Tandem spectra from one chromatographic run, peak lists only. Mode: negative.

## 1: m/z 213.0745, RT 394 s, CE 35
m_z = [63.9613, 64.9691, 65.9685, 92.0494, 93.0527, 136.0429, 137.0464, 141.0007, 142.0042, 147.1000, 148.1123, 149.1156, 157.0153, 213.0782];
height = [10, 19, 2, 3, 3, 3, 2, 4, 4, 7, 2, 12, 2, 100];

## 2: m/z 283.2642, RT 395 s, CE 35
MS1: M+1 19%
m_z = [189.1029, 283.2643];
height = [1, 100];

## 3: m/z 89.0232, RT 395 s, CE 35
m_z = [69.9176, 69.9538, 71.0127, 87.0074, 89.0232];
height = [2, 2, 4, 2, 100];

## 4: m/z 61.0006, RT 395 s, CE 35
m_z = [60.9919];
height = [100];

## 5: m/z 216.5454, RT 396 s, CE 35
m_z = [66.9649, 68.9641, 68.9691, 116.9336, 144.0082, 145.0114, 146.0970, 148.1121, 176.0321, 186.8600];
height = [49, 35, 27, 22, 100, 19, 25, 24, 36, 20];

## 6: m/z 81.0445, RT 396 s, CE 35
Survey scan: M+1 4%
m_z = [64.0181, 65.0133, 81.0446];
height = [5, 18, 100];

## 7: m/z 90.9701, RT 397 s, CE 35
m_z = [50.0024, 59.0127, 59.9660, 64.0180, 74.9896, 75.9609, 76.0959, 90.9702];
height = [16, 7, 12, 7, 76, 10, 3, 100];

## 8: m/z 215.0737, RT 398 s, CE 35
m_z = [65.9570, 66.9649, 92.0493, 93.0527, 138.0387, 139.0421, 142.9964, 143.9998, 144.0081, 147.0999, 149.1156, 159.0111, 171.0189, 215.0737];
height = [11, 22, 3, 4, 3, 2, 3, 4, 4, 8, 12, 3, 1, 100];

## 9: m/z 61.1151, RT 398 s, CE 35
m_z = [60.9919];
height = [100];

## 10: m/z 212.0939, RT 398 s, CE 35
m_z = [63.9612, 64.9691, 92.0494, 136.0428, 141.0006, 146.0967, 148.1123, 156.0116];
height = [43, 100, 26, 23, 39, 35, 57, 18];

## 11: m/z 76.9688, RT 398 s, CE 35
m_z = [59.9661, 59.9841, 76.9688];
height = [3, 2, 100];

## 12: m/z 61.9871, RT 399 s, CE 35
m_z = [61.9872, 61.9952];
height = [100, 22];

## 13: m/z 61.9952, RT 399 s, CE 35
m_z = [61.9872, 61.9952];
height = [100, 22];

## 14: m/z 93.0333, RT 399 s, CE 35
m_z = [59.9642, 65.0132, 65.0384, 65.9973, 73.0103, 74.9896, 93.0334];
height = [1, 1, 1, 1, 4, 2, 100];

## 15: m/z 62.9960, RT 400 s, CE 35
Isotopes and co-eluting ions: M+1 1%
m_z = [60.9919, 62.9961];
height = [1, 100];

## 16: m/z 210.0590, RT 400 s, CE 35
m_z = [61.9870, 63.9613, 64.9690, 92.0494, 141.0006, 146.0965, 156.0116, 210.0590];
height = [3, 11, 12, 8, 64, 3, 60, 100];

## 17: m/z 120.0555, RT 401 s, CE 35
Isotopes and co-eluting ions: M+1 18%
m_z = [61.9871, 63.9062, 73.0817, 91.9442, 103.9188, 113.9585, 120.0556];
height = [9, 5, 5, 4, 6, 5, 100];

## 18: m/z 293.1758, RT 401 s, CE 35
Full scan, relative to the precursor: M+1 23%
m_z = [61.9872, 71.0127, 146.9650, 220.1466, 221.1544, 236.1052, 293.1775];
height = [10, 9, 5, 41, 100, 81, 25];

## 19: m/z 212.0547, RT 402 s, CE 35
m_z = [63.9613, 64.9691, 92.0494, 136.0428, 141.0006, 146.0966, 148.1123, 156.0117];
height = [48, 100, 27, 26, 43, 40, 62, 21];

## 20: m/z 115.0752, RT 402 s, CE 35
m_z = [51.9403, 59.0127, 68.9413, 69.9768, 71.0126, 71.0490, 73.0396, 86.8945, 115.0753];
height = [5, 16, 5, 5, 5, 11, 10, 5, 100];

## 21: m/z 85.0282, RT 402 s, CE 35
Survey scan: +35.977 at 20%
m_z = [57.9971, 68.9551, 85.0283];
height = [5, 21, 100];

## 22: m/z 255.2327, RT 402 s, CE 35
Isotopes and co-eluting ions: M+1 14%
m_z = [219.1562, 255.2329];
height = [1, 100];

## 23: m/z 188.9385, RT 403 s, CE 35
m_z = [56.9946, 59.9840, 102.0549, 103.0582, 106.0398, 109.0281, 127.0752, 153.0184, 188.9388];
height = [91, 17, 4, 4, 6, 4, 4, 6, 100];

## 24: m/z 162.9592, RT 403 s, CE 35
m_z = [56.9946, 61.9872, 89.0547, 118.0531, 121.0509, 122.9665, 140.9772, 162.9595];
height = [100, 11, 15, 5, 16, 40, 30, 10];

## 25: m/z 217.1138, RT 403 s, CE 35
m_z = [67.0373, 73.0033, 94.0035, 94.9797, 125.8991, 154.9444];
height = [44, 36, 43, 100, 47, 33];

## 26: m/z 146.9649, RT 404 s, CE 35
m_z = [61.9871];
height = [100];

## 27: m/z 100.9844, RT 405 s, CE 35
m_z = [53.0774, 56.9946, 58.0287, 60.9919, 61.9871, 72.9222, 72.9450];
height = [17, 100, 36, 38, 25, 16, 19];

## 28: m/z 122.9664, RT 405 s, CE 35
m_z = [56.9946, 59.9843, 64.0182, 69.9447, 81.0446, 82.0287];
height = [100, 19, 19, 16, 97, 31];

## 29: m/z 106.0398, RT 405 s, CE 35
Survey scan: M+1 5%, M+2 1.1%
m_z = [59.9953, 64.0181, 65.0133, 79.0290, 103.9187, 106.0399];
height = [9, 10, 15, 1, 1, 100];

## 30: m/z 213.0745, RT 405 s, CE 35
m_z = [63.9612, 64.9691, 65.9684, 92.0494, 93.0528, 136.0428, 137.0463, 141.0007, 142.0041, 147.0999, 148.1124, 149.1156, 157.0152, 213.0781];
height = [10, 19, 2, 4, 3, 3, 2, 3, 4, 7, 1, 12, 2, 100];

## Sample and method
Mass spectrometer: Q Exactive
Study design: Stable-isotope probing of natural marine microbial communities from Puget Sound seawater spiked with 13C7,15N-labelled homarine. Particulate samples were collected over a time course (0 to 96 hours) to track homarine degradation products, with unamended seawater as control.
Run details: treatment: 13C7,15N-labelled homarine; setting: Puget Sound seawater, 8 m depth, summer; dose: 90 nM; latitude and longitude as deposited: 48.15 N, 123.01 W; material: marine particulate matter on filter; method: HILIC negative mode DDA; time: 24 hours
Study: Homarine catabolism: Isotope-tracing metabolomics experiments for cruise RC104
